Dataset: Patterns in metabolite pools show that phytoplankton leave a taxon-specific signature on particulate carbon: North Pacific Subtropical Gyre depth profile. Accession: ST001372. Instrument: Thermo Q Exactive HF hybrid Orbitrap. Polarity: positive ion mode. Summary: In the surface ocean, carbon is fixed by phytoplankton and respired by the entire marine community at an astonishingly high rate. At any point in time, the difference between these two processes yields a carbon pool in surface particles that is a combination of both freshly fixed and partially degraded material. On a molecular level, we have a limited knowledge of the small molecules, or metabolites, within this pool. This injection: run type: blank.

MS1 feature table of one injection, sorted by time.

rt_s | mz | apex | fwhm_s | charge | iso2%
419 | 188.564 | 1.3e5 | 18 | - | -
419 | 859.395 | 9.5e4 | 11 | 1 | -
419 | 131.035 | 6.6e4 | 7 | - | -
419 | 237.149 | 5.2e4 | 3 | - | -
419 | 216.097 | 4.9e4 | 16 | - | -
420 | 862.414 | 7.8e4 | 10 | - | -
420 | 456.317 | 7.6e4 | 6 | - | -
420 | 156.991 | 1.5e5 | 4 | - | -
420 | 533.226 | 9.7e4 | 9 | - | -
420 | 338.091 | 6.4e4 | 5 | - | -
420 | 629.246 | 6.1e4 | 8 | 1 | -
420 | 854.439 | 5.8e4 | 15 | 1 | -
421 | 621.260 | 1.2e5 | 8 | - | -
421 | 856.455 | 1.0e5 | 10 | 1 | -
421 | 884.486 | 9.5e4 | 10 | 1 | -
421 | 861.410 | 1.7e5 | 10 | - | -
421 | 658.329 | 1.6e5 | 5 | 1 | -
421 | 192.138 | 1.6e5 | 4 | 1 | -
421 | 241.104 | 7.0e4 | 3 | - | -
421 | 663.285 | 4.7e4 | 4 | - | -
422 | 839.429 | 6.8e4 | 10 | - | -
422 | 621.762 | 7.8e4 | 8 | - | -
422 | 439.191 | 5.1e4 | 10 | 2 | -
422 | 392.192 | 1.9e5 | 3 | - | -
422 | 397.147 | 6.8e4 | 3 | - | -
422 | 561.268 | 5.3e4 | 3 | - | -
422 | 420.223 | 5.0e4 | 3 | - | -
423 | 103.032 | 6.8e4 | 299 | - | -
423 | 527.226 | 5.5e4 | 9 | 2 | -
424 | 141.047 | 4.4e5 | 1 | - | -
424 | 127.039 | 3.6e5 | 1 | - | -
424 | 239.128 | 1.5e5 | 3 | - | -
424 | 110.060 | 1.4e5 | 1 | - | -
424 | 261.110 | 1.2e5 | 3 | - | -
424 | 163.076 | 1.2e5 | 3 | - | -
424 | 126.055 | 1.2e5 | 3 | - | -
424 | 96.045 | 1.2e5 | 2 | - | -
424 | 143.034 | 8.0e4 | 3 | - | -
424 | 112.076 | 7.2e4 | 2 | - | -
424 | 128.082 | 4.8e4 | 2 | - | -
424 | 142.086 | 4.6e4 | 3 | - | -
424 | 113.024 | 4.6e4 | 2 | - | -
424 | 840.424 | 5.7e4 | 16 | - | -
424 | 131.035 | 5.4e4 | 4 | - | -
425 | 156.991 | 1.5e5 | 5 | - | -
425 | 845.379 | 9.6e4 | 17 | - | -
425 | 823.397 | 7.5e4 | 12 | 1 | -
425 | 431.176 | 4.7e4 | 10 | - | -
426 | 575.236 | 5.6e4 | 12 | 2 | -
426 | 889.405 | 5.5e4 | 14 | 1 | -
426 | 771.342 | 6.4e4 | 11 | - | -
427 | 131.035 | 5.9e4 | 2 | - | -
428 | 773.358 | 1.3e5 | 11 | 1 | 14
428 | 796.434 | 7.9e4 | 9 | 1 | -
428 | 768.403 | 7.7e4 | 12 | - | -
428 | 454.302 | 6.5e4 | 5 | - | -
428 | 489.199 | 6.0e4 | 10 | 2 | -
429 | 663.271 | 6.5e4 | 11 | 2 | -
429 | 316.227 | 7.0e4 | 3 | 1 | -
430 | 136.062 | 3.2e5 | 2 | - | -
430 | 141.047 | 1.7e5 | 2 | - | -
430 | 156.991 | 1.4e5 | 2 | - | -
430 | 127.039 | 1.3e5 | 2 | - | -
430 | 126.055 | 6.5e4 | 3 | - | -
430 | 328.212 | 7.3e4 | 3 | - | -
430 | 265.180 | 5.7e4 | 3 | - | -
430 | 561.268 | 1.1e5 | 3 | 1 | -
430 | 216.097 | 5.2e4 | 12 | - | -
432 | 757.326 | 1.0e5 | 11 | 1 | -
432 | 598.257 | 8.3e4 | 7 | - | -
432 | 686.292 | 7.9e4 | 8 | 2 | -
433 | 212.165 | 8.1e4 | 3 | - | -
433 | 111.021 | 3.0e5 | 10 | - | -
433 | 230.175 | 9.3e4 | 3 | - | -
433 | 131.035 | 6.5e4 | 7 | - | -
433 | 412.291 | 5.6e4 | 11 | - | -
434 | 189.589 | 4.6e4 | 3 | - | -
434 | 227.604 | 7.9e4 | 3 | 2 | -
434 | 158.154 | 3.5e5 | 5 | 1 | -
435 | 419.207 | 1.4e5 | 3 | 1 | -
435 | 156.991 | 1.4e5 | 5 | - | -
435 | 504.223 | 4.7e4 | 9 | - | -
436 | 111.021 | 3.1e5 | 63 | - | -
436 | 287.141 | 6.0e4 | 3 | - | -
436 | 321.170 | 5.6e4 | 4 | - | -
436 | 592.257 | 5.4e4 | 9 | - | -
436 | 436.218 | 4.8e4 | 2 | - | -
436 | 640.268 | 5.5e4 | 11 | - | -
437 | 156.991 | 1.4e5 | 2 | - | -
438 | 136.062 | 2.5e5 | 3 | - | -
438 | 141.047 | 1.3e5 | 3 | - | -
439 | 403.212 | 1.8e5 | 2 | 1 | -
439 | 438.249 | 7.9e4 | 3 | 1 | -
439 | 271.115 | 7.1e4 | 3 | 2 | -
439 | 728.302 | 6.1e4 | 9 | 2 | -
439 | 421.223 | 4.4e5 | 3 | 1 | -
440 | 131.035 | 6.3e4 | 6 | - | -
440 | 640.318 | 1.3e5 | 3 | 1 | -
440 | 554.231 | 5.5e4 | 10 | - | -
440 | 136.062 | 2.5e5 | 1 | - | -
440 | 141.047 | 1.3e5 | 1 | - | -
442 | 310.180 | 6.0e4 | 3 | - | -
442 | 714.339 | 5.9e4 | 7 | 2 | -
443 | 751.323 | 6.1e4 | 7 | 2 | -
443 | 663.289 | 5.1e4 | 8 | 2 | -
443 | 289.165 | 4.7e4 | 3 | - | -
443 | 136.062 | 3.1e5 | 1 | - | -
443 | 561.268 | 2.1e5 | 3 | 1 | -
443 | 141.047 | 1.6e5 | 1 | - | -
443 | 556.313 | 1.4e5 | 3 | 1 | -
443 | 539.286 | 1.3e5 | 2 | 1 | -
443 | 216.196 | 1.3e5 | 3 | - | -
443 | 584.344 | 7.8e4 | 3 | 1 | -
443 | 323.186 | 5.2e4 | 4 | - | -
444 | 156.991 | 1.3e5 | 4 | - | -
444 | 246.594 | 4.8e4 | 2 | - | -
444 | 426.234 | 1.5e5 | 3 | 2 | -
444 | 428.712 | 9.0e4 | 3 | 2 | -
445 | 834.434 | 1.0e5 | 3 | 1 | -
446 | 500.380 | 6.3e4 | 5 | 1 | -
446 | 180.102 | 5.4e4 | 3 | - | -
446 | 215.090 | 6.9e4 | 18 | - | -
447 | 887.389 | 5.6e4 | 12 | 1 | -
447 | 756.349 | 5.0e4 | 9 | 1 | -
447 | 220.079 | 1.7e5 | 6 | 2 | -
448 | 245.159 | 7.9e4 | 3 | - | -
448 | 207.552 | 6.4e4 | 5 | - | -
448 | 156.991 | 1.4e5 | 2 | - | -
448 | 109.524 | 5.3e4 | 6 | - | -
448 | 793.334 | 5.0e4 | 11 | 1 | -
448 | 141.047 | 4.1e5 | 1 | - | -
448 | 104.071 | 2.7e5 | 3 | - | -
448 | 127.039 | 2.7e5 | 1 | - | -
448 | 110.060 | 1.4e5 | 2 | - | -
448 | 316.227 | 1.3e5 | 3 | 1 | -
448 | 126.055 | 1.2e5 | 1 | - | -
448 | 96.045 | 1.0e5 | 1 | - | -
448 | 231.116 | 9.5e4 | 1 | - | -
448 | 144.102 | 9.5e4 | 3 | - | -
448 | 143.034 | 8.8e4 | 3 | - | -
448 | 199.566 | 7.7e4 | 6 | - | -
448 | 128.071 | 7.6e4 | 3 | - | -
448 | 201.131 | 7.5e4 | 6 | - | -
448 | 112.076 | 6.7e4 | 2 | - | -
448 | 144.066 | 6.3e4 | 3 | - | -
448 | 99.045 | 5.2e4 | 1 | - | -
450 | 640.319 | 7.8e4 | 3 | - | -
450 | 524.271 | 7.7e4 | 3 | - | -
450 | 223.097 | 5.4e4 | 4 | - | -
450 | 779.370 | 6.0e4 | 8 | 2 | -
450 | 419.207 | 5.9e4 | 3 | - | -
451 | 286.157 | 2.0e5 | 3 | - | -
451 | 287.164 | 5.3e4 | 3 | - | -
451 | 131.035 | 5.3e4 | 2 | - | -
452 | 156.991 | 1.4e5 | 4 | - | -
452 | 289.180 | 5.0e4 | 3 | - | -
452 | 131.035 | 7.4e4 | 2 | - | -
452 | 314.212 | 6.7e4 | 3 | 1 | -
453 | 561.268 | 5.7e4 | 2 | - | -
455 | 136.062 | 1.7e5 | 4 | - | -
455 | 596.329 | 3.0e5 | 2 | 1 | 7
455 | 295.112 | 1.1e5 | 3 | 2 | -
455 | 303.098 | 6.2e4 | 3 | - | -
455 | 821.381 | 5.4e4 | 13 | 2 | -
456 | 131.035 | 6.4e4 | 3 | - | -
456 | 830.387 | 4.7e4 | 6 | 2 | -
456 | 156.991 | 1.4e5 | 5 | - | -
456 | 844.904 | 5.3e4 | 7 | 1 | -
458 | 316.228 | 6.8e4 | 3 | - | -
458 | 214.180 | 1.1e5 | 7 | - | -
458 | 131.035 | 6.8e4 | 2 | - | -
458 | 844.403 | 6.3e4 | 7 | - | -
459 | 198.186 | 2.8e5 | 4 | 1 | 5
460 | 136.062 | 2.5e5 | 1 | - | -
460 | 141.047 | 1.2e5 | 1 | - | -
460 | 561.268 | 6.1e4 | 3 | 1 | -
460 | 556.313 | 4.9e4 | 3 | - | -
460 | 156.991 | 1.3e5 | 3 | - | -
460 | 131.035 | 6.5e4 | 4 | - | -
461 | 417.228 | 3.2e5 | 3 | 1 | -
461 | 353.212 | 7.9e4 | 2 | 1 | -
461 | 371.222 | 7.3e4 | 2 | - | -
461 | 399.217 | 5.3e4 | 3 | - | -
463 | 209.077 | 9.4e4 | 4 | - | -
463 | 141.047 | 3.1e5 | 1 | - | -
463 | 188.564 | 2.6e5 | 3 | - | -
463 | 127.039 | 1.6e5 | 1 | - | -
463 | 110.060 | 9.0e4 | 1 | - | -
463 | 126.055 | 8.8e4 | 3 | - | -
463 | 143.034 | 8.4e4 | 3 | - | -
463 | 96.045 | 7.8e4 | 1 | - | -
463 | 249.134 | 6.0e4 | 3 | - | -
464 | 316.228 | 5.6e5 | 3 | 1 | -
464 | 156.991 | 1.3e5 | 3 | - | -
464 | 197.046 | 6.8e4 | 4 | - | -
464 | 144.066 | 5.2e4 | 3 | - | -
464 | 167.549 | 1.9e5 | 4 | 2 | -
464 | 195.550 | 1.5e5 | 3 | - | -
464 | 131.035 | 6.6e4 | 3 | - | -
464 | 275.088 | 6.4e4 | 3 | - | -
